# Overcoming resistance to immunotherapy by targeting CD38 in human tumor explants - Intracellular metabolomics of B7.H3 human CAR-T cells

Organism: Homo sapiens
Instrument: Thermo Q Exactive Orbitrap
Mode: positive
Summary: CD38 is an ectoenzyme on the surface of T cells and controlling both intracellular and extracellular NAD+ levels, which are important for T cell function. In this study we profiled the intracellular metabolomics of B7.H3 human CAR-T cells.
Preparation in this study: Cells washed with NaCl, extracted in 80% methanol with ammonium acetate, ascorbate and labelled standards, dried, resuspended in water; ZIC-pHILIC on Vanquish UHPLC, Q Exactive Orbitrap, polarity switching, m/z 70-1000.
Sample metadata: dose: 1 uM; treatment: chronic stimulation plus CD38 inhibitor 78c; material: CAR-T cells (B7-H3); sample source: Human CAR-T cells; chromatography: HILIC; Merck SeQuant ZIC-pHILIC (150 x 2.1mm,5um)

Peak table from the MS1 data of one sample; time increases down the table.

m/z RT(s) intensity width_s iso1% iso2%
114.066 89 2.0e6 5 - -
191.093 89 2.0e6 5 - -
206.104 89 1.9e6 4 - -
197.104 89 1.9e6 4 - -
208.120 89 1.9e6 4 - -
148.087 89 1.8e6 5 - -
153.077 89 1.8e6 5 - -
176.093 89 1.8e6 4 - -
177.114 89 1.8e6 5 - -
142.098 89 1.8e6 5 - -
202.109 89 1.7e6 5 - -
153.114 89 1.7e6 4 - -
164.082 89 1.6e6 5 - -
131.082 89 1.6e6 4 - -
205.109 89 1.6e6 4 - -
142.061 89 1.5e6 5 - -
209.104 89 1.5e6 4 - -
183.124 89 1.5e6 4 - -
182.093 89 1.5e6 4 - -
183.088 89 1.5e6 4 - -
161.082 89 1.5e6 4 - -
232.120 89 1.5e6 4 - -
139.087 89 1.5e6 5 - -
195.088 89 1.4e6 4 - -
184.108 89 1.4e6 4 - -
168.077 89 1.4e6 6 - -
129.102 89 1.4e6 4 - -
158.093 89 1.4e6 6 - -
111.056 89 1.3e6 5 - -
195.125 89 1.3e6 4 - -
218.104 89 1.3e6 4 - -
211.119 89 1.3e6 4 - -
192.125 89 1.2e6 4 - -
134.072 89 1.2e6 5 - -
178.098 89 1.2e6 5 - -
234.135 89 1.2e6 4 - -
189.114 89 1.2e6 4 - -
109.076 89 1.2e6 5 - -
141.066 89 1.2e6 5 - -
216.125 89 1.2e6 4 - -
204.125 89 1.1e6 4 - -
180.088 89 1.1e6 5 - -
130.098 89 1.1e6 5 - -
180.113 89 1.1e6 4 - -
188.093 89 1.1e6 6 - -
223.119 89 1.1e6 4 - -
150.066 89 1.1e6 6 - -
236.115 89 1.1e6 4 - -
116.082 89 1.1e6 5 - -
123.056 89 1.1e6 5 - -
144.077 89 1.0e6 5 - -
143.082 89 1.0e6 5 - -
102.066 89 1.0e6 5 - -
177.077 89 1.0e6 6 - -
129.066 89 1.0e6 5 - -
172.108 89 9.9e5 4 - -
224.115 89 9.9e5 6 - -
185.104 89 9.6e5 5 - -
222.135 89 9.5e5 4 - -
247.131 89 9.4e5 4 - -
221.104 89 9.4e5 4 - -
233.115 89 9.4e5 4 - -
171.088 89 9.4e5 10 - -
219.099 89 9.3e5 7 - -
108.056 89 9.2e5 6 - -
259.130 89 9.0e5 4 - -
156.113 89 8.9e5 4 - -
238.130 89 8.5e5 4 - -
182.129 89 8.5e5 5 - -
182.104 89 8.4e5 4 - -
192.088 89 8.4e5 5 - -
210.099 89 8.3e5 6 - -
196.109 89 8.3e5 4 - -
196.120 89 8.2e5 4 - -
127.050 89 8.1e5 5 - -
229.120 89 8.1e5 5 - -
135.067 89 7.9e5 6 - -
181.072 89 7.8e5 5 - -
222.099 89 7.8e5 6 - -
187.098 89 7.7e5 6 - -
199.119 89 7.7e5 7 - -
235.131 89 7.7e5 6 - -
245.115 89 7.7e5 4 - -
141.102 89 7.7e5 5 - -
113.082 89 7.7e5 5 - -
152.093 89 7.6e5 5 - -
146.093 89 7.6e5 8 - -
246.135 89 7.5e5 4 - -
139.062 89 7.3e5 5 - -
219.124 89 7.3e5 4 - -
157.097 89 7.2e5 5 - -
162.103 89 7.2e5 5 - -
155.082 89 7.1e5 5 - -
169.072 89 7.0e5 5 - -
87.092 89 7.0e5 5 - -
225.135 89 6.8e5 6 - -
248.115 89 6.6e5 6 - -
180.077 89 6.5e5 4 - -
231.136 89 6.4e5 7 - -
261.146 89 6.4e5 10 - -
